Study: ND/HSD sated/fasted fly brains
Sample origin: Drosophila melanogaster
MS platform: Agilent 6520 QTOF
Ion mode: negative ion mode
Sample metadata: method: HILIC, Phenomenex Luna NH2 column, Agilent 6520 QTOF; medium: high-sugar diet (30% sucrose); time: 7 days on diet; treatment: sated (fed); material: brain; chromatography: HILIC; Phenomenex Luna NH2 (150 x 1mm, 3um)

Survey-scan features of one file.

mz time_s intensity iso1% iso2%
92.965 705 2.3e4 - -
444.711 705 7.9e3 - -
150.928 705 7.5e3 - -
442.715 705 7.3e3 - -
210.885 705 5.2e3 - -
678.533 705 5.0e3 - -
1040.038 707 2.2e4 30 -
982.992 707 1.4e4 - -
955.973 707 1.3e4 16 31
966.001 707 1.3e4 89 -
292.841 708 4.2e3 - -
979.891 713 7.8e4 - -
805.892 713 9.8e3 - -
970.171 713 4.8e3 - -
1001.789 713 4.0e3 25 -
119.051 713 3.7e3 - -
1039.900 713 3.7e3 20 -
999.790 713 3.7e3 - -
678.436 715 7.2e3 - -
736.383 715 6.3e3 - -
854.278 715 4.5e3 - -
734.388 715 4.4e3 - -
912.225 715 4.0e3 - -
1028.117 716 5.0e3 - -
980.893 717 1.6e4 - -
616.494 717 5.7e3 - -
680.433 717 5.1e3 - -
965.876 717 4.0e3 77 15
676.440 719 6.9e3 - -
324.753 719 6.4e3 - -
972.168 719 3.9e3 - -
968.299 720 3.9e3 - -
912.338 720 3.5e3 - -
502.594 721 1.7e4 - -
792.335 721 1.1e4 - -
152.895 721 9.8e3 - -
798.326 721 7.9e3 - -
386.696 721 7.4e3 - -
622.485 721 6.1e3 - -
208.851 721 5.9e3 - -
440.651 721 5.0e3 - -
738.381 721 4.9e3 - -
968.176 721 4.0e3 - -
1030.114 721 3.9e3 - -
388.693 721 3.7e3 - -
910.229 721 3.6e3 72 -
852.282 722 4.7e3 - -
972.294 723 4.3e3 - -
1030.251 723 4.1e3 - -
1040.038 724 1.1e4 26 -
966.997 724 6.6e3 24 -
999.922 724 5.8e3 22 90
562.586 726 1.9e4 - -
794.421 726 1.4e4 21 88
678.504 726 7.4e3 - -
736.463 726 5.5e3 44 -
854.378 726 3.8e3 - -
680.501 727 4.7e3 - -
382.720 728 3.7e3 - -
966.001 732 7.4e3 - -
502.631 734 1.9e4 - -
324.761 734 7.4e3 - -
440.679 734 6.3e3 - -
384.716 735 8.0e3 - -
448.666 735 5.1e3 - -
790.428 735 4.2e3 - -
620.545 736 9.8e3 17 64
556.595 736 4.4e3 - -
268.799 737 5.4e4 - -
270.796 737 3.6e4 - -
266.802 737 3.4e4 - -
94.925 737 1.6e4 - -
442.675 737 1.6e4 - -
558.592 737 1.4e4 - -
152.883 737 1.4e4 - -
328.755 737 1.2e4 - -
272.793 737 1.1e4 - -
564.583 737 9.7e3 - -
208.844 737 6.8e3 - -
616.551 737 5.6e3 - -
212.838 737 4.3e3 - -
92.928 738 2.4e4 - -
560.589 738 2.0e4 - -
955.972 738 2.0e4 23 34
444.672 738 1.8e4 - -
326.758 738 1.6e4 - -
500.634 738 1.5e4 - -
504.628 738 1.5e4 - -
150.886 738 1.2e4 - -
446.669 738 1.1e4 - -
618.548 738 1.1e4 - -
210.841 738 9.5e3 - -
386.714 738 8.0e3 - -
798.416 738 7.9e3 - -
506.625 738 7.1e3 - -
258.921 738 6.3e3 - -
330.752 738 5.6e3 - -
498.636 738 5.5e3 - -
388.711 738 4.8e3 - -
154.880 738 4.4e3 - -
566.581 738 3.8e3 - -
1033.987 741 5.6e3 24 -
338.934 745 4.9e3 - -
362.979 747 8.9e3 - -
444.981 747 5.3e3 - -
116.971 749 2.1e4 - -
232.922 749 3.5e3 - -
1040.037 750 1.1e4 26 -
982.994 750 7.8e3 - -
362.896 750 3.5e3 - -
280.975 753 5.3e3 - -
526.982 753 4.0e3 - -
118.968 754 7.7e3 - -
223.018 760 1.4e4 9 -
320.970 760 6.1e3 - -
468.943 760 5.3e3 16 -
402.975 760 4.8e3 - -
304.938 761 7.4e3 9 33
141.015 763 1.7e5 6 1
59.014 763 3.4e4 3 -
305.021 763 2.3e4 10 -
387.024 763 2.2e4 12 4
328.982 763 1.5e4 9 -
469.025 763 8.8e3 - -
386.940 763 7.7e3 13 34
181.008 763 5.2e3 - -
551.025 763 4.9e3 - -
550.944 763 4.5e3 - -
172.956 763 4.4e3 - -
508.940 763 3.8e3 - -
345.013 764 1.5e4 10 -
176.982 764 9.1e3 11 -
492.987 764 7.8e3 19 -
574.989 764 5.5e3 20 -
222.935 764 4.8e3 - -
532.979 766 4.9e3 15 -
387.066 769 1.9e4 - -
345.057 769 1.4e4 - -
363.020 769 4.9e3 - -
281.016 769 3.5e3 - -
806.002 770 9.2e3 - -
173.000 770 4.3e3 - -
550.980 770 3.7e3 - -
411.027 773 1.5e4 14 -
177.025 775 1.1e4 - -
450.977 777 6.2e3 - -
434.947 779 4.7e3 - -
368.975 781 8.3e3 - -
328.983 782 1.7e4 9 -
286.972 782 7.2e3 - -
516.949 782 3.9e3 - -
246.980 783 1.5e4 - -
204.970 790 4.8e3 - -
427.015 795 4.2e3 - -
352.944 796 5.4e3 - -
270.941 798 4.4e3 - -
119.036 807 9.9e3 - -
1040.041 807 9.6e3 32 -
982.996 807 5.8e3 14 -
176.983 809 1.5e4 - -
198.965 815 3.7e3 - -
294.903 816 4.8e3 - -
135.030 821 4.7e3 - -
122.967 875 3.8e3 - -
188.939 876 9.4e3 - -
119.036 876 7.3e3 - -
173.104 876 5.7e3 14 -
1040.039 901 1.0e4 28 -
982.996 901 6.5e3 20 -
154.012 936 1.2e4 - -
132.030 937 3.8e4 5 -
169.986 937 4.7e3 6 -
1040.041 944 1.4e4 27 -
982.997 944 8.9e3 21 -
966.996 944 5.5e3 22 -
146.046 952 3.6e4 7 -
168.028 952 8.2e3 - -
128.035 952 5.2e3 - -
184.001 952 4.9e3 - -
540.053 953 8.5e3 22 -
662.100 953 5.6e3 26 -
204.913 967 4.6e3 - -
119.035 976 1.1e4 7 -
1040.037 976 1.0e4 24 -
220.887 979 4.5e3 - -
138.941 1000 4.7e3 - -
132.936 1001 4.1e3 - -
1040.038 1009 9.3e3 31 -
274.104 1022 5.9e3 15 -
1040.040 1045 8.2e3 - -
258.038 1063 5.5e3 - -
1040.039 1068 1.5e4 27 -
982.996 1068 9.4e3 20 -
966.000 1068 8.4e3 - -
119.036 1068 8.2e3 - -
980.018 1094 2.8e5 23 5
805.986 1094 3.2e4 16 -
1040.039 1094 1.9e4 27 -
982.996 1094 1.2e4 20 -
966.000 1094 1.2e4 52 -
